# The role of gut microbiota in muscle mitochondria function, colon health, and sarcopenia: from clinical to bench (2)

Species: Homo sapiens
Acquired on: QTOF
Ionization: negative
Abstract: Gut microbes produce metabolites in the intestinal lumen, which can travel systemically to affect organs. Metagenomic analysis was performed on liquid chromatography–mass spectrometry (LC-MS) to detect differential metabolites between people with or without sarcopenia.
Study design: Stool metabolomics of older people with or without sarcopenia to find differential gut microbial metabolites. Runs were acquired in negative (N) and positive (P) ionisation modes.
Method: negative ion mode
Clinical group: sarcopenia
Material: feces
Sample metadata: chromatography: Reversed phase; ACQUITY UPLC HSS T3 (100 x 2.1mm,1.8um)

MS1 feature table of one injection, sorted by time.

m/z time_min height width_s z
198.907 6.89 6.3e2 26 -
371.162 6.89 4.8e2 3 -
437.131 6.90 9.7e2 4 -
537.288 6.90 6.3e2 5 -
157.088 6.90 4.6e2 5 -
500.126 6.90 3.5e2 2 -
471.241 6.91 1.2e3 5 -
498.128 6.91 8.3e2 3 -
145.864 6.91 3.6e2 24 -
614.352 6.92 5.8e2 2 -
187.134 6.92 4.9e2 5 -
433.116 6.92 4.8e2 3 -
100.927 6.92 3.9e2 4 -
166.865 6.92 3.5e2 9 -
119.947 6.94 5.2e2 26 -
195.769 6.94 3.2e2 4 -
110.984 6.94 3.9e2 9 -
511.301 6.95 3.6e2 2 -
317.175 6.96 8.3e2 3 -
175.051 6.99 1.4e3 4 -
143.108 6.99 1.2e3 4 -
146.062 6.99 4.4e2 2 -
529.866 6.99 3.5e2 3 -
191.858 6.99 2.9e2 6 -
389.268 6.99 1.2e3 3 -
499.915 6.99 3.0e2 10 -
173.013 7.00 5.3e2 61 -
285.077 7.00 4.4e2 2 -
199.902 7.00 4.0e2 8 -
285.206 7.00 3.1e2 2 -
197.963 7.01 2.9e2 4 -
405.263 7.03 1.0e3 3 -
218.005 7.04 3.9e2 9 -
239.164 7.04 3.4e2 2 -
495.367 7.04 6.4e2 3 -
269.175 7.05 4.4e2 6 -
410.230 7.06 6.3e2 5 -
387.253 7.06 4.2e2 2 -
451.305 7.07 8.1e2 3 1
427.261 7.07 5.0e2 2 -
220.845 7.07 3.1e2 6 -
319.165 7.08 3.7e2 12 -
245.895 7.09 1.2e3 24 -
281.247 7.09 3.4e2 6 -
317.175 7.09 1.0e3 2 -
155.144 7.09 8.5e2 37 -
591.317 7.09 5.6e2 9 -
143.991 7.09 2.8e2 5 -
178.834 7.10 5.7e2 43 -
423.151 7.10 3.5e2 9 -
194.956 7.10 3.2e2 6 -
680.324 7.13 7.0e2 3 -
617.329 7.13 1.2e3 4 1
486.317 7.13 1.1e3 3 1
629.309 7.13 8.1e2 4 -
673.306 7.13 7.3e2 4 1
327.217 7.13 7.2e2 3 -
693.314 7.13 6.6e2 3 -
259.182 7.13 6.1e2 3 -
625.321 7.13 5.9e2 3 -
696.287 7.13 5.8e2 3 -
549.342 7.13 5.2e2 3 -
289.155 7.13 5.0e2 3 -
695.275 7.13 4.6e2 3 -
675.319 7.13 3.9e2 2 -
643.331 7.13 3.5e2 2 -
155.865 7.14 1.0e3 6 -
222.830 7.14 4.0e2 18 -
634.888 7.14 2.9e2 6 -
410.230 7.15 9.2e2 3 -
448.305 7.15 5.4e2 2 -
485.124 7.15 5.3e2 2 -
487.121 7.15 4.3e2 2 -
201.957 7.15 2.7e2 3 -
356.171 7.16 5.4e2 4 -
176.837 7.16 4.7e2 36 -
224.826 7.16 3.1e2 4 -
530.331 7.16 2.6e2 3 -
223.134 7.20 5.8e2 2 -
391.282 7.21 1.0e3 3 -
552.106 7.21 3.9e2 2 -
485.255 7.21 3.2e2 2 -
550.109 7.22 4.4e2 3 -
257.175 7.22 3.5e2 2 -
425.246 7.23 4.7e2 2 -
422.100 7.24 9.5e2 3 -
260.946 7.24 3.2e2 3 -
535.308 7.26 6.1e2 6 -
406.186 7.26 6.0e2 2 -
463.164 7.26 5.5e2 2 -
206.975 7.26 3.7e2 17 -
768.860 7.26 3.0e2 8 -
482.286 7.28 3.5e2 2 -
504.259 7.28 7.5e2 3 -
220.845 7.28 3.1e2 5 -
145.865 7.29 4.9e2 23 -
311.222 7.29 4.6e2 2 -
441.263 7.29 4.5e2 2 -
243.790 7.29 3.5e2 9 -
222.952 7.30 1.4e3 109 -
210.949 7.30 1.3e3 25 -
182.930 7.30 3.8e2 26 -
197.962 7.30 3.0e2 10 -
216.168 7.31 8.0e2 19 -
955.968 7.31 5.2e2 366 -
364.938 7.31 3.3e2 38 -
155.865 7.32 3.9e2 15 -
500.912 7.32 3.7e2 3 -
983.990 7.33 3.6e2 110 -
634.888 7.33 3.9e2 22 -
499.916 7.34 3.3e2 29 -
313.237 7.35 3.3e2 2 -
269.248 7.36 9.7e2 57 -
297.167 7.36 3.2e2 5 -
493.351 7.36 2.7e2 3 -
281.248 7.37 4.6e2 47 -
240.924 7.37 3.7e2 18 -
211.000 7.37 3.1e2 2 -
247.891 7.38 3.0e2 6 -
141.868 7.38 3.0e2 12 -
493.293 7.38 2.8e2 4 -
315.253 7.38 6.6e2 5 -
203.832 7.38 4.2e2 11 -
143.991 7.38 3.3e2 12 -
455.266 7.39 4.1e2 2 -
193.816 7.39 3.3e2 3 -
211.946 7.40 1.3e3 27 -
194.956 7.42 4.0e2 25 -
360.191 7.43 3.9e2 4 -
529.866 7.43 3.2e2 3 -
214.152 7.44 3.0e2 6 -
172.884 7.45 5.8e2 42 -
260.945 7.45 4.2e2 19 -
198.907 7.46 6.3e2 46 -
493.352 7.48 9.6e2 4 -
469.308 7.48 4.5e2 2 -
94.981 7.48 2.6e2 4 -
269.075 7.49 9.6e2 4 -
170.887 7.49 8.1e2 47 -
143.024 7.49 5.2e2 2 -
143.867 7.50 5.8e2 77 -
191.858 7.50 3.9e2 18 -
768.861 7.50 2.8e2 8 -
247.893 7.51 3.5e2 3 -
178.834 7.51 3.0e2 14 -
313.237 7.52 3.9e2 2 -
197.963 7.52 3.1e2 10 -
102.924 7.52 2.5e2 3 -
427.260 7.54 1.4e3 3 1
119.947 7.54 4.7e2 46 -
211.133 7.55 4.2e2 3 -
201.903 7.55 3.0e2 4 -
169.159 7.56 7.3e2 39 -
374.244 7.57 8.3e2 3 -
410.220 7.57 6.9e2 2 -
488.237 7.57 4.7e2 3 -
172.141 7.57 2.9e2 6 -
436.336 7.58 1.4e3 3 -
437.341 7.58 7.7e2 3 -
434.264 7.58 5.1e2 2 -
499.329 7.58 4.8e2 2 -
471.346 7.58 9.0e2 3 -
364.938 7.58 3.8e2 21 -
395.278 7.59 1.1e3 3 -
167.107 7.59 5.6e2 2 -
195.139 7.59 5.5e2 3 -
101.002 7.61 4.3e2 43 -
218.005 7.61 3.2e2 3 -
222.830 7.63 3.1e2 8 -
485.256 7.64 7.7e2 4 -
509.221 7.64 7.3e2 3 -
447.227 7.64 7.0e2 3 -
227.202 7.64 5.2e2 2 -
552.107 7.64 4.2e2 3 -
474.247 7.65 1.3e3 4 -
449.226 7.65 3.7e2 2 -
547.257 7.65 3.3e2 2 -
141.867 7.65 2.6e2 6 -
471.271 7.66 8.4e2 4 -
571.178 7.66 5.5e2 3 -
243.790 7.66 4.7e2 30 -
550.109 7.66 4.2e2 2 -
191.858 7.66 3.2e2 19 -
501.320 7.67 8.3e2 3 -
270.974 7.68 3.3e2 33 -
471.240 7.68 2.6e2 3 -
443.077 7.68 5.2e2 2 -
145.865 7.68 4.9e2 41 -
380.081 7.68 4.0e2 2 -
197.963 7.68 3.3e2 7 -
143.991 7.69 3.7e2 19 -
182.931 7.69 3.3e2 2 -
260.946 7.70 4.2e2 7 -
469.308 7.71 3.4e2 3 -
201.905 7.71 2.9e2 3 -
102.924 7.72 3.3e2 6 -
59.015 7.72 1.3e3 6 -
391.284 7.72 5.5e2 3 -
376.233 7.72 4.9e2 3 -
437.340 7.73 1.3e3 3 1
